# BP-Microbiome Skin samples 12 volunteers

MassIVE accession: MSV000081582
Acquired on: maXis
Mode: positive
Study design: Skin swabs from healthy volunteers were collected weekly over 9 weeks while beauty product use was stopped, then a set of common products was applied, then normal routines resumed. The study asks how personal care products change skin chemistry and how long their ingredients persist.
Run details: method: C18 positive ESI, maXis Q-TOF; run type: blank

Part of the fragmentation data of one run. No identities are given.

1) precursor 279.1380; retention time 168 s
m/z,I(rel) [%]
279.1391,100
247.1040,51
246.0676,46
246.0458,51
237.1042,51
225.0920,43
223.0720,45
219.0846,50
211.0857,61
197.0999,55
183.1014,41
143.0684,49
127.0400,42
107.0460,52

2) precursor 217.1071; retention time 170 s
m/z,I(rel) [%]
217.1034,100
201.0904,29
199.0638,17
190.1073,19
189.1000,25
174.0618,21
173.0788,25
158.9214,19
158.0730,20
147.8150,17
145.8710,25
141.0708,30
137.0970,20
95.0821,20

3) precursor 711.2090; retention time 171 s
m/z,I(rel) [%]
711.2054,100
549.1461,51
505.0266,43
499.1511,50
427.2252,47
426.0304,42
367.2000,36
324.1614,46
308.1135,41
291.1185,50
268.2077,58
241.0878,47
228.0727,42
123.0439,53

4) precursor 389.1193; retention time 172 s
m/z,I(rel) [%]
389.1200,100
372.2033,37
368.1300,42
367.1161,53
359.2550,40
356.1082,35
327.2036,40
219.0990,42
192.0354,57
173.0796,37
163.1138,51
153.0546,48
151.0739,41
133.0997,41

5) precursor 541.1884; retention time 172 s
m/z,I(rel) [%]
482.4600,35
413.2072,28
381.1582,33
369.1834,29
347.0394,29
325.1284,33
283.1501,50
267.1581,28
237.1100,43
220.1005,27
219.1006,100
189.0945,30
181.0463,31
140.0667,29

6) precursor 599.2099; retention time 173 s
m/z,I(rel) [%]
599.2185,100
568.2087,46
526.1281,41
435.1570,45
423.2694,60
423.1983,42
408.0350,39
401.1573,54
353.1845,74
273.0347,52
205.0446,52
187.1668,42
183.0638,43
167.0755,41

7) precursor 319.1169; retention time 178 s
m/z,I(rel) [%]
299.1718,45
283.1121,38
280.0676,41
265.1435,59
241.1048,47
199.0976,36
196.1549,44
189.0936,38
177.0885,43
177.0513,100
169.9426,48
157.1198,40
151.0402,97
141.0945,39

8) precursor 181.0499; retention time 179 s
m/z,I(rel) [%]
181.0524,100
177.9812,18
163.1125,29
159.9666,39
151.0765,9
137.0948,14
121.0950,15
99.9464,27

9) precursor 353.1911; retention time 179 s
m/z,I(rel) [%]
353.1942,100
351.1877,26
334.1664,24
303.0872,23
301.1418,27
300.1456,27
288.0842,24
228.0519,25
227.1342,29
210.0262,23
183.1016,26
181.1217,24
149.0965,36
87.0278,28

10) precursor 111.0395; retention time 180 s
m/z,I(rel) [%]
108.0170,73
100.0309,92
99.0118,92
88.0209,76
87.0030,91
82.0223,100
79.0184,85

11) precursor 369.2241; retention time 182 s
m/z,I(rel) [%]
369.2239,100
367.2328,37
367.2061,70
367.1663,43
353.1514,32
351.1835,37
336.2194,31
332.1764,34
275.0886,42
265.1695,36
231.1214,34
225.1255,35
209.1543,35
198.0472,30

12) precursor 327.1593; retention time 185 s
m/z,I(rel) [%]
325.0679,80
311.2398,73
299.0549,73
285.1226,74
281.0821,74
267.1054,100
247.0259,84
207.1416,80
182.0701,95
177.1203,84
163.0759,76
159.1046,73
125.0958,93
81.0708,85

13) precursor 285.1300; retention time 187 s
m/z,I(rel) [%]
285.1269,100
269.2083,61
269.1399,39
241.1250,37
221.1107,37
212.0766,40
205.1257,47
195.1038,44
189.0947,44
183.0935,38
181.0816,40
151.0741,44
97.0716,42
97.0462,46

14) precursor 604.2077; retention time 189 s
m/z,I(rel) [%]
604.2078,100
441.1447,31
440.1464,16
433.2667,19
368.1382,16
332.1201,26
323.1425,18
263.0146,17
205.0831,20
198.0836,16
185.0413,22
181.0459,23
169.1247,17
167.0731,23

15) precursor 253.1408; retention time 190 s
m/z,I(rel) [%]
253.1405,100
248.0048,23
215.0340,16
207.0773,22
192.0559,16
181.0549,24
159.0970,16
151.1498,16
147.0765,16
143.1112,16
134.1063,22
125.0958,16
121.0688,22
101.0609,21

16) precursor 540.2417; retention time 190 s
m/z,I(rel) [%]
351.1516,26
331.1932,22
331.1495,75
253.1277,26
222.1199,33
221.1155,100
181.0484,45
178.0911,26
177.0921,91
167.9427,23
163.0742,38
151.0765,31
140.0716,25
137.0589,24

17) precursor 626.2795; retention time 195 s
m/z,I(rel) [%]
476.7093,48
400.1506,52
367.2115,57
339.1853,62
316.1583,58
315.1578,100
308.0946,52
241.0137,50
221.1135,54
211.0945,52
150.0787,53
149.0576,53
137.0621,48
107.0491,70

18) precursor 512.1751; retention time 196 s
m/z,I(rel) [%]
509.1139,30
471.1483,26
405.0850,27
357.2310,24
355.0851,24
326.0930,24
313.1082,24
285.1124,28
269.1353,25
267.1183,30
249.0703,31
230.0375,30
181.0479,100
142.0264,27

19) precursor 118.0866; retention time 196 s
m/z,I(rel) [%]
118.0862,100
114.8510,17

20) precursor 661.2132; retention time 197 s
m/z,I(rel) [%]
543.2419,25
351.2112,29
335.1812,26
320.1334,32
298.1411,28
287.2043,28
259.0959,25
255.1084,27
253.1467,30
183.0586,47
181.0832,29
181.0494,100
151.0399,39
109.0297,27

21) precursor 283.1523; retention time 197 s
m/z,I(rel) [%]
283.1517,100
269.1432,16
267.1185,20
264.0989,18
261.2443,25
261.0686,20
241.0788,23
217.0912,16
188.1174,18
165.0902,17
145.0991,17
131.0005,19
129.0533,16
109.1023,26

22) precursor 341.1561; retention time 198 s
m/z,I(rel) [%]
341.1592,100
325.1110,31
303.1392,29
281.0427,25
236.0983,31
224.1333,31
193.0959,30
189.1276,39
181.0554,29
170.0586,69
169.0524,32
153.0918,29
129.0917,26
97.0658,26

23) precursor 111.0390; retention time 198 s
m/z,I(rel) [%]
111.0378,52
109.0380,91
106.0406,100
100.0279,68
99.0105,66
88.0270,94
87.0000,61

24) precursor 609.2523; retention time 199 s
m/z,I(rel) [%]
437.6557,35
351.1693,26
343.1071,28
321.1703,28
315.1616,100
297.1464,86
295.1419,29
283.1523,30
264.0570,29
251.0604,27
237.0829,28
192.0256,24
182.0943,24
179.1474,27

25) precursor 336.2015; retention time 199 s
m/z,I(rel) [%]
336.2065,35
301.1703,56
299.1443,36
283.1539,100
251.1183,34
248.2241,39
247.0572,29
239.0367,36
234.0927,38
189.1057,33
162.0798,30
157.1074,35
108.0728,28
100.0518,34

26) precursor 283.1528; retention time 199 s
m/z,I(rel) [%]
275.1248,92
265.1597,53
265.0755,86
253.0996,62
240.0829,55
238.0573,75
216.9243,66
208.0746,100
207.0264,70
205.1201,58
183.1173,55
182.0755,67
153.1287,64
123.0432,68

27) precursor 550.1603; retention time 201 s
m/z,I(rel) [%]
550.1598,100
515.1649,14
459.2290,16
366.1078,17
339.1379,16
337.0982,17
335.1774,16
323.0781,15
276.0851,14
251.1674,17
231.0941,18
205.0801,16
181.0522,16
178.9984,19

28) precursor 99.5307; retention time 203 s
m/z,I(rel) [%]
83.8780,100

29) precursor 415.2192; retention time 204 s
m/z,I(rel) [%]
409.0114,11
363.2074,11
363.0596,13
361.2361,12
250.1538,13
244.1502,13
235.0088,11
233.1626,14
233.0766,100
227.0562,11
212.9778,11
193.1179,11
173.0587,11
167.0652,12

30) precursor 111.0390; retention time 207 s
m/z,I(rel) [%]
97.0267,100
96.0091,67
88.0209,90
87.0037,86
